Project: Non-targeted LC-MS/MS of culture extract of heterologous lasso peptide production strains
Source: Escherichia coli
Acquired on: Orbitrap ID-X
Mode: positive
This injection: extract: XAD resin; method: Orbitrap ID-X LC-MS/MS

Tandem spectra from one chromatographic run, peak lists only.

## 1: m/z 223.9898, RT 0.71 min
190.989  1000;
134.999  975;
162.994  954;
218.984  950;
173.030  693;
153.009  467;
145.035  301;
70.065  185;
116.988  141;
201.024  111;
191.040  87;
103.024  79;
55.935  62;
144.983  59;
155.018  57;
105.003  56;
172.979  48;
60.055  45;
147.050  45;
85.010  43;
163.046  43;
84.081  42;
200.974  41;
152.070  41;
218.960  40

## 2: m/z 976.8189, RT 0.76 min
226.952  1000;
158.964  353;
228.956  267;
430.915  257;
362.926  237;
432.919  219;
364.931  134;
332.844  125;
227.955  92;
122.924  91;
500.905  79;
536.806  76;
264.855  74;
452.843  64;
498.899  62;
468.818  61;
431.919  55;
566.890  53;
248.882  52;
568.892  51;
400.831  49;
316.870  47;
160.968  46;
196.869  46;
384.855  46;
348.817  44;
258.898  43;
242.926  41;
212.841  40

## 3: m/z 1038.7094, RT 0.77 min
122.924  1000;
258.900  897;
242.926  758;
190.912  387;
394.877  382;
462.864  376;
274.875  307;
226.952  260;
478.838  256;
526.851  244;
174.938  211;
378.902  195;
446.889  166;
458.864  165;
594.837  156;
410.852  147;
530.851  131;
326.888  130;
542.826  121;
322.888  118;
610.811  112;
662.826  94;
546.824  91;
106.951  90;
342.861  85;
474.837  83;
158.964  83;
338.863  67;
798.795  67;
390.880  63;
614.801  61;
206.887  58;
340.862  58;
730.811  56;
598.843  52;
746.791  48

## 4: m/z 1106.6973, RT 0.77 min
122.925  1000;
258.900  958;
242.926  662;
462.864  444;
394.877  441;
190.912  343;
478.838  219;
274.875  216;
174.938  206;
226.952  198;
530.850  181;
446.891  158;
526.849  155;
378.903  147;
410.851  141;
598.840  139;
106.951  131;
458.859  122;
594.840  108;
616.731  100;
802.685  97;
886.644  90;
818.652  82;
614.816  74;
546.825  74;
434.975  72;
662.827  69;
326.887  62;
206.885  59;
514.880  57;
124.923  47;
136.901  41

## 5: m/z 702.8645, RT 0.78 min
226.952  1000;
158.964  416;
90.977  307;
362.926  183;
430.914  74

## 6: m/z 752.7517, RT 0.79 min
262.907  1000;
164.930  197;
244.897  101;
360.882  42

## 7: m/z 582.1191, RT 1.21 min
257.025  1000;
308.092  285;
179.049  230;
245.025  204;
178.042  194;
254.161  182;
162.022  149;
130.065  104;
76.021  87;
233.059  74

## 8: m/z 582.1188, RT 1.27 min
257.024  1000;
308.091  289;
179.048  251;
178.042  189;
245.024  172;
162.022  144;
130.065  103;
76.021  101;
233.059  85

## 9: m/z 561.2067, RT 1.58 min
263.099  1000;
123.080  940;
124.088  907;
137.083  733;
110.072  711;
283.125  623;
122.072  471;
166.086  463;
261.083  377;
167.094  287;
149.083  287;
561.213  241;
265.114  215;
251.098  187;
281.110  181;
543.200  164;
280.102  161;
139.099  127;
264.104  98;
253.113  96;
144.048  85;
129.103  78;
149.059  77;
404.709  77;
233.087  75;
395.128  73;
244.168  72;
138.091  68;
221.141  66;
372.806  63;
249.135  58;
235.104  54;
149.858  51;
84.081  50;
208.911  49;
81.045  46

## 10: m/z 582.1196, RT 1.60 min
257.024  1000;
308.091  286;
179.048  261;
245.024  170;
178.042  161;
162.022  146;
233.059  103;
130.065  96;
76.021  72;
221.048  42

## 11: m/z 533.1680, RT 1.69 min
267.078  1000;
289.080  184;
203.079  164;
129.102  74

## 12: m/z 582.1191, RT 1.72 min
257.025  1000;
308.092  308;
179.049  260;
178.042  184;
245.025  175;
162.022  162;
76.022  107;
130.065  102;
233.059  78
